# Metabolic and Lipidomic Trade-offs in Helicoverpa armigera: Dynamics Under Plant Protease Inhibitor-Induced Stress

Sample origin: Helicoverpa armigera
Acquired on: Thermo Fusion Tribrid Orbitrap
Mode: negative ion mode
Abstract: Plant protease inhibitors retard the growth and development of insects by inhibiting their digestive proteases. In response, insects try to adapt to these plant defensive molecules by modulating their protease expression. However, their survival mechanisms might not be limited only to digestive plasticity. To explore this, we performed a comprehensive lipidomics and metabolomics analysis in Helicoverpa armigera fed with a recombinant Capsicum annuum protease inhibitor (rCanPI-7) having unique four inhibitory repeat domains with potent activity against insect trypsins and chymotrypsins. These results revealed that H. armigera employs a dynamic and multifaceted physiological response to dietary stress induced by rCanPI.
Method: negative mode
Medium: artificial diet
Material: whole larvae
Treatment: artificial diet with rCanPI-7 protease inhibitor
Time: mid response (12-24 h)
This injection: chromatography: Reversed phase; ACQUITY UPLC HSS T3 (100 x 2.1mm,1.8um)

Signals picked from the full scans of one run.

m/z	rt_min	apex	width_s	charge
682.600	12.36	1.2e4	11	-
964.553	12.36	1.1e4	16	-
409.312	12.36	1.0e4	50	-
899.611	12.39	5.8e4	13	1
810.564	12.39	4.3e4	13	1
632.540	12.39	2.8e4	16	-
954.568	12.39	2.6e4	20	1
688.566	12.39	2.3e4	20	-
979.560	12.39	2.3e4	23	1
809.595	12.39	2.2e4	16	1
792.623	12.39	2.1e4	13	-
710.556	12.39	1.8e4	11	-
767.586	12.39	1.5e4	27	-
967.773	12.39	1.4e4	21	1
833.655	12.39	1.3e4	9	-
596.563	12.39	1.3e4	21	-
737.594	12.39	1.0e4	14	-
814.644	12.39	1.0e4	9	-
722.557	12.42	8.9e4	13	1
1034.556	12.42	7.9e4	23	1
937.589	12.42	4.1e4	21	-
932.524	12.42	3.8e4	13	1
925.596	12.42	3.6e4	41	1
656.541	12.42	3.4e4	16	1
734.557	12.42	3.0e4	12	1
1103.547	12.42	2.6e4	18	-
611.562	12.42	2.4e4	12	-
729.593	12.42	2.3e4	20	-
779.584	12.42	2.2e4	23	-
633.546	12.42	2.2e4	14	-
1000.738	12.42	2.1e4	14	1
956.541	12.42	2.1e4	25	-
993.579	12.42	1.7e4	18	-
967.600	12.42	1.7e4	12	1
992.584	12.42	1.7e4	21	-
790.545	12.42	1.5e4	14	-
1024.529	12.42	1.4e4	25	-
1170.531	12.42	1.4e4	21	-
833.556	12.42	1.3e4	50	-
955.726	12.42	1.2e4	14	-
